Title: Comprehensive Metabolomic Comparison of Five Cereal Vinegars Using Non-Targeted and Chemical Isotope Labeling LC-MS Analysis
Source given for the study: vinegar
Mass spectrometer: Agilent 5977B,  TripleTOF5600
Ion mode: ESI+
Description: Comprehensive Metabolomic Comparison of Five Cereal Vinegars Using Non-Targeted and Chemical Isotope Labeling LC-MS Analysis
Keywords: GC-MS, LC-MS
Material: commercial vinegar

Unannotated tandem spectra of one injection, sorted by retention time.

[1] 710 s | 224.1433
major, over 20%:
208.035, 224.142
minor, up to 20%:
65.040, 91.056, 115.052, 127.056, 128.061, 134.015, 139.051, 152.067, 153.066, 154.058, 155.085, 161.960, 163.972, 165.068, 165.989, 166.052, 166.062, 167.074, 178.065, 178.078, 179.962, 180.082, 181.085, 182.103, 183.098, 192.001, 193.082, 194.099, 195.098, 196.107, 207.033, 207.107, 208.110, 222.127

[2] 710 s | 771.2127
major, over 20%:
175.039, 207.065, 313.066, 349.079, 367.087, 385.102, 391.077, 399.180, 585.142, 615.134, 651.195, 681.184, 705.176, 735.209, 753.171, 753.210, 754.342, 754.460, 771.207
minor, up to 20%:
147.103, 245.112, 283.060, 337.080, 369.123, 398.116, 409.099, 497.226, 513.094, 529.125, 585.123, 633.145, 633.181, 639.177, 681.219, 735.180, 753.445

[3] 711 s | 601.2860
major, over 20%:
70.066, 217.136, 218.135, 245.123, 263.136, 264.147, 265.145, 360.189, 361.195, 362.201, 485.212, 486.222
minor, up to 20%:
126.055, 130.067, 208.109, 210.086, 219.144, 226.108, 227.110, 242.098, 244.128, 246.130, 247.132, 323.167, 337.154, 338.158, 339.139, 358.193, 362.069, 373.166, 458.233, 484.208, 486.208, 486.257, 583.219, 583.248

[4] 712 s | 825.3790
major, over 20%:
337.145, 355.163, 470.232, 710.317, 825.385
minor, up to 20%:
70.068, 209.091, 217.129, 226.117, 227.105, 240.103, 244.131, 245.118, 338.140, 356.151, 360.197, 374.167, 452.189, 453.206, 465.210, 489.217, 502.234, 553.274, 554.256, 562.260, 581.261, 581.288, 582.245, 582.279, 599.264, 617.302, 665.327, 682.345, 709.341, 807.389, 822.701

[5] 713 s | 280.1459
major, over 20%:
95.061, 149.022, 150.025, 186.086, 202.049
minor, up to 20%:
57.075, 65.043, 66.040, 68.049, 70.066, 77.037, 80.048, 84.043, 91.053, 93.032, 94.037, 117.065, 121.023, 121.029, 122.032, 128.061, 133.053, 143.053, 150.047, 153.072, 176.074, 177.037, 177.110, 178.070, 192.072, 201.041, 206.094, 220.067, 234.083, 235.104, 262.149

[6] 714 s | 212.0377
major, over 20%:
96.004, 151.007, 179.004, 196.006, 197.010, 212.036
minor, up to 20%:
68.983, 69.072, 69.988, 70.068, 70.996, 79.044, 82.063, 84.004, 92.984, 94.995, 98.059, 109.981, 110.053, 110.992, 122.008, 123.014, 138.002, 139.005, 149.995, 150.004, 153.995, 166.000, 166.122, 167.005, 168.012, 177.993, 181.988, 193.989, 193.999, 196.093

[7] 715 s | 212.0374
major, over 20%:
96.002, 123.010, 149.999, 151.008, 167.000, 179.001, 196.003, 197.014, 212.035
minor, up to 20%:
55.021, 69.989, 70.065, 72.938, 79.045, 81.989, 82.068, 84.003, 93.989, 94.993, 96.077, 97.016, 98.060, 109.979, 110.990, 122.006, 139.008, 151.996, 152.017, 153.991, 166.085, 168.011, 168.055, 180.008, 181.985, 193.991, 196.091

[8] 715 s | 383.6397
major, over 20%:
120.083, 140.001, 223.037, 248.077, 251.037, 251.071, 263.142, 278.049
minor, up to 20%:
70.068, 84.046, 91.056, 103.053, 138.022, 167.017, 171.090, 176.996, 188.044, 191.053, 194.073, 207.084, 217.093, 219.046, 235.043, 247.040, 261.023, 264.102, 268.046, 279.034, 321.124, 360.200, 366.158, 375.106, 375.135, 379.138, 379.150, 380.130

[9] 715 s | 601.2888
major, over 20%:
264.141, 360.192, 361.196, 362.197, 601.289
minor, up to 20%:
70.067, 71.071, 84.047, 126.050, 129.064, 147.078, 195.108, 213.118, 217.137, 218.135, 227.100, 240.097, 242.094, 244.128, 245.124, 263.138, 265.145, 337.156, 338.150, 339.146, 341.187, 360.071, 458.223, 485.204, 486.216, 486.239, 517.301, 547.296, 547.317, 565.318, 583.263

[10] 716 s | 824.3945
major, over 20%:
465.206, 681.332, 709.328, 824.389
minor, up to 20%:
146.095, 181.100, 209.092, 217.134, 226.125, 239.114, 240.100, 245.130, 257.125, 263.145, 292.124, 319.134, 320.125, 337.150, 341.184, 354.179, 360.194, 437.219, 447.210, 456.232, 470.238, 484.233, 501.224, 501.250, 562.267, 585.304, 598.312, 616.326, 664.305, 692.285, 778.255, 806.378

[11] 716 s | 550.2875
major, over 20%:
263.140
minor, up to 20%:
70.068, 72.083, 74.062, 127.051, 161.092, 166.085, 171.077, 189.088, 217.137, 226.117, 270.145, 288.155, 362.208, 367.204, 385.210, 550.288

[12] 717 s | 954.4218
major, over 20%:
245.114, 337.152, 466.191, 489.231, 563.244, 682.317, 710.315, 954.424
minor, up to 20%:
191.084, 209.098, 217.131, 240.095, 241.085, 258.107, 309.156, 320.131, 328.162, 338.130, 354.178, 355.162, 360.199, 438.216, 439.213, 456.216, 474.233, 502.233, 545.251, 568.245, 595.297, 618.257, 664.290, 664.323, 713.362, 746.315, 936.395, 936.440

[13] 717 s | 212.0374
major, over 20%:
96.001, 151.007, 167.000, 168.017, 179.002, 196.005, 196.090, 197.013, 212.036
minor, up to 20%:
68.980, 69.987, 79.042, 84.003, 94.994, 110.062, 122.008, 123.012, 134.885, 138.001, 139.010, 150.004, 153.995, 165.996, 166.121, 182.097

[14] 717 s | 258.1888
major, over 20%:
70.066, 71.070, 258.190
minor, up to 20%:
77.040, 86.100, 91.056, 105.069, 114.953, 163.111, 169.082, 198.974, 211.140

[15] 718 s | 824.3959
major, over 20%:
337.150, 354.175, 360.188, 465.208, 562.257, 681.335, 709.329, 824.388
minor, up to 20%:
146.089, 181.095, 191.081, 207.102, 209.090, 217.132, 226.116, 239.109, 240.093, 245.123, 257.121, 263.137, 292.129, 320.123, 341.175, 373.187, 437.208, 448.183, 467.177, 470.240, 484.219, 501.236, 567.252, 664.300, 664.330, 691.307, 692.271, 806.358

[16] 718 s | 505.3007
major, over 20%:
279.132
minor, up to 20%:
70.067, 86.100, 116.066, 120.080, 121.082, 136.073, 183.149, 199.185, 211.135, 211.149, 227.172, 233.113, 243.081, 263.133, 309.127, 312.030, 390.223, 392.216, 487.129

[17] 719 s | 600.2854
major, over 20%:
263.139, 264.142, 360.192, 361.196
minor, up to 20%:
70.068, 71.070, 84.046, 98.060, 126.056, 129.067, 166.088, 167.085, 167.118, 195.074, 195.112, 196.115, 212.100, 213.112, 217.133, 218.137, 240.096, 241.101, 254.112, 292.128, 293.132, 309.155, 310.161, 315.192, 337.149, 338.155, 360.049, 485.213, 583.248, 600.287

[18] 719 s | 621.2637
major, over 20%:
474.198, 621.266
minor, up to 20%:
138.052, 188.068, 217.094, 234.085, 235.103, 262.083, 280.089, 285.126, 346.139, 359.133, 377.145, 382.176, 428.196, 446.206, 456.193, 457.167, 473.210, 478.208, 524.200, 575.268

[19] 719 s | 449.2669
major, over 20%:
70.068, 263.136, 264.141, 265.142, 269.125, 449.273
minor, up to 20%:
71.068, 72.080, 86.098, 116.067, 121.075, 153.064, 159.112, 162.055, 177.051, 188.093, 194.097, 218.140, 251.072, 265.152, 270.133, 374.106, 403.165

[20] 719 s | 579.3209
major, over 20%:
279.131, 280.138, 561.242, 579.329
minor, up to 20%:
70.066, 186.110, 264.139, 301.087, 301.117, 367.198, 433.150, 446.201, 561.287, 561.322

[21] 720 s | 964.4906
major, over 20%:
360.190, 599.291, 621.261
minor, up to 20%:
195.103, 207.113, 263.137, 337.151, 366.213, 414.134, 474.194, 581.267, 582.278, 590.257, 591.271, 622.262, 637.220, 637.252, 946.527, 964.486

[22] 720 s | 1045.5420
major, over 20%:
263.139, 360.192, 447.258, 599.279, 1045.528
minor, up to 20%:
70.069, 213.116, 240.101, 242.147, 309.149, 314.180, 334.190, 337.152, 358.171, 361.198, 362.204, 414.112, 434.224, 446.220, 447.203, 484.205, 522.294, 523.279, 564.258, 601.283, 621.249, 621.281, 622.252, 638.228, 638.350, 652.205, 654.201, 746.322

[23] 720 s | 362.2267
major, over 20%:
86.095, 142.119, 144.086, 160.130, 165.097, 169.132, 175.105, 197.120, 203.112, 249.108, 261.171, 263.142, 298.180
minor, up to 20%:
57.037, 70.066, 74.056, 74.062, 77.044, 112.070, 112.118, 120.079, 130.083, 130.091, 131.055, 154.083, 157.092, 166.127, 185.092, 197.127, 249.131

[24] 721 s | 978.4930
major, over 20%:
360.191, 599.282
minor, up to 20%:
195.114, 221.133, 249.113, 249.124, 263.140, 314.183, 337.145, 337.167, 359.040, 380.217, 434.207, 553.266, 581.263, 582.251, 600.287, 621.243, 622.250, 637.235, 978.486

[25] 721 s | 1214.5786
major, over 20%:
360.191, 599.287
minor, up to 20%:
240.098, 263.142, 337.148, 434.201, 597.339, 600.274, 616.274, 622.243, 623.256, 637.223, 664.335, 958.467, 1179.536, 1197.497, 1197.527, 1197.571, 1197.629, 1214.576

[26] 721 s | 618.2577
major, over 20%:
263.135, 360.191, 522.200, 618.254
minor, up to 20%:
70.067, 166.091, 209.091, 213.127, 227.102, 240.103, 255.080, 257.093, 264.134, 285.090, 294.118, 337.140, 352.134, 354.149, 360.157, 361.191, 361.210, 362.197, 380.117, 380.140, 398.141, 510.185, 520.184, 520.204, 522.217, 534.209, 572.216, 575.240, 591.226, 599.287, 600.216, 609.233

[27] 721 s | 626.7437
major, over 20%:
70.068, 183.150, 263.136, 264.144, 337.153, 360.185, 360.203, 361.200, 368.093, 386.120, 414.104, 415.103, 569.145, 571.157, 608.312
minor, up to 20%:
86.098, 195.115, 221.038, 255.070, 257.152, 269.040, 271.052, 361.182, 368.119, 369.105, 369.128, 370.121, 414.116, 495.279, 570.176, 599.285, 600.289, 625.206

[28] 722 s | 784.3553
major, over 20%:
554.265, 582.260, 784.349
minor, up to 20%:
70.069, 102.055, 120.085, 181.093, 203.105, 209.092, 217.135, 227.105, 244.120, 245.124, 263.150, 328.152, 338.133, 346.173, 350.181, 361.178, 389.192, 435.194, 447.213, 447.247, 470.235, 481.229, 522.208, 536.241, 554.210, 576.268, 576.288, 582.220, 623.250, 652.180, 653.225, 739.396, 766.370

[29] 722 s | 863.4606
major, over 20%:
394.171, 507.258, 620.342, 863.462
minor, up to 20%:
75.059, 169.057, 186.088, 197.130, 209.093, 244.129, 254.150, 263.139, 266.106, 271.172, 283.142, 299.171, 299.180, 357.211, 360.198, 366.178, 376.214, 412.259, 448.258, 462.235, 479.263, 489.238, 490.215, 490.258, 592.350, 599.267, 618.349, 621.251, 637.238, 845.332

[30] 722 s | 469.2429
major, over 20%:
322.172, 469.242
minor, up to 20%:
70.069, 84.050, 86.094, 108.083, 120.081, 138.058, 158.114, 188.074, 209.090, 217.102, 225.120, 226.109, 236.059, 285.035, 285.113, 294.171, 317.071, 321.186, 356.137, 356.162, 382.075, 382.091, 451.104, 451.167

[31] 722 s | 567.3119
major, over 20%:
215.139, 229.155
minor, up to 20%:
70.068, 72.083, 84.047, 86.098, 129.067, 169.136, 183.154, 192.093, 195.078, 197.127, 211.146, 212.102, 240.099, 311.182, 325.189, 328.223, 338.163, 339.153, 339.169, 353.184, 371.164, 422.231, 424.259, 450.219, 450.249, 451.252, 452.246, 521.298, 549.258, 549.302

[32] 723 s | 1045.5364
major, over 20%:
263.139, 360.192, 447.267, 599.268, 599.293, 1045.526
minor, up to 20%:
70.065, 185.135, 217.138, 282.173, 334.180, 337.158, 368.107, 373.178, 391.197, 597.353, 621.241, 621.274, 653.201

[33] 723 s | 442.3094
major, over 20%:
70.067, 199.178, 228.178, 229.154, 230.162
minor, up to 20%:
69.071, 72.081, 73.090, 86.096, 87.103, 91.054, 116.068, 117.074, 120.078, 145.073, 158.059, 165.064, 177.049, 177.059, 178.054, 181.046, 185.162, 196.057, 215.140, 216.150, 227.184, 233.171, 238.059, 280.136, 285.117, 326.251, 331.161, 352.143, 396.164

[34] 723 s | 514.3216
major, over 20%:
173.126, 215.139, 258.145
minor, up to 20%:
70.067, 72.082, 86.098, 116.069, 116.074, 128.031, 142.059, 145.060, 169.133, 173.115, 183.115, 188.081, 188.091, 201.124, 205.097, 213.120, 214.116, 215.166, 217.118, 229.158, 268.172, 282.174, 286.135, 286.157, 288.098, 300.189, 314.199, 344.168, 399.230, 478.193, 496.153, 514.326

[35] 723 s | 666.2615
major, over 20%:
177.055, 309.096
minor, up to 20%:
117.035, 120.078, 145.028, 149.061, 169.129, 169.135, 195.056, 195.068, 209.084, 229.066, 245.107, 246.123, 253.114, 280.132, 296.117, 344.187, 344.200, 345.180, 361.199, 390.187, 405.131, 441.138, 441.162, 491.308, 519.290, 519.318, 522.297, 536.190, 573.172, 620.163, 620.248, 666.256

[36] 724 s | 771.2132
major, over 20%:
207.065, 681.178, 705.171, 735.191, 753.210, 771.212
minor, up to 20%:
147.043, 175.038, 263.136, 283.055, 295.055, 307.070, 313.074, 337.073, 349.078, 360.194, 361.072, 367.072, 369.117, 373.072, 379.085, 385.092, 391.086, 398.198, 398.219, 409.090, 457.112, 547.156, 615.165, 633.152, 651.168, 651.190, 681.145, 687.169, 705.148, 753.304

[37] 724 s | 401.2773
major, over 20%:
72.083, 86.098, 129.099, 132.107, 171.115, 185.167, 192.090, 245.177, 263.086, 288.192, 383.164, 401.282
minor, up to 20%:
55.057, 69.076, 70.069, 71.070, 81.033, 84.046, 129.108, 130.072, 138.054, 157.100, 169.069, 171.109, 175.032, 213.151, 237.121, 270.177, 357.026

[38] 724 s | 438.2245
major, over 20%:
86.062, 120.083, 132.067, 279.134, 307.122, 367.191
minor, up to 20%:
58.067, 70.063, 86.099, 110.074, 132.059, 132.103, 142.051, 144.102, 144.111, 159.077, 166.096, 167.070, 181.109, 241.175, 261.131, 262.029, 279.178, 307.134, 307.143, 328.132, 392.160, 420.210

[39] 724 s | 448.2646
major, over 20%:
70.067, 263.139, 264.140
minor, up to 20%:
71.070, 86.097, 87.102, 120.077, 141.105, 157.130, 158.138, 163.076, 166.088, 167.079, 169.098, 170.099, 185.127, 192.068, 203.106, 235.087, 261.132, 262.306, 263.105, 264.103, 278.055, 311.136, 316.193, 335.179, 398.041, 402.251

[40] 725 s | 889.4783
major, over 20%:
354.179, 469.236, 774.410
minor, up to 20%:
70.067, 198.115, 208.108, 226.118, 227.096, 239.117, 240.098, 243.150, 243.170, 244.132, 263.138, 280.171, 308.154, 337.142, 337.152, 339.206, 393.234, 393.254, 421.242, 432.128, 452.200, 452.223, 518.284, 518.314, 535.329, 582.327, 646.342, 646.372, 663.387, 872.462
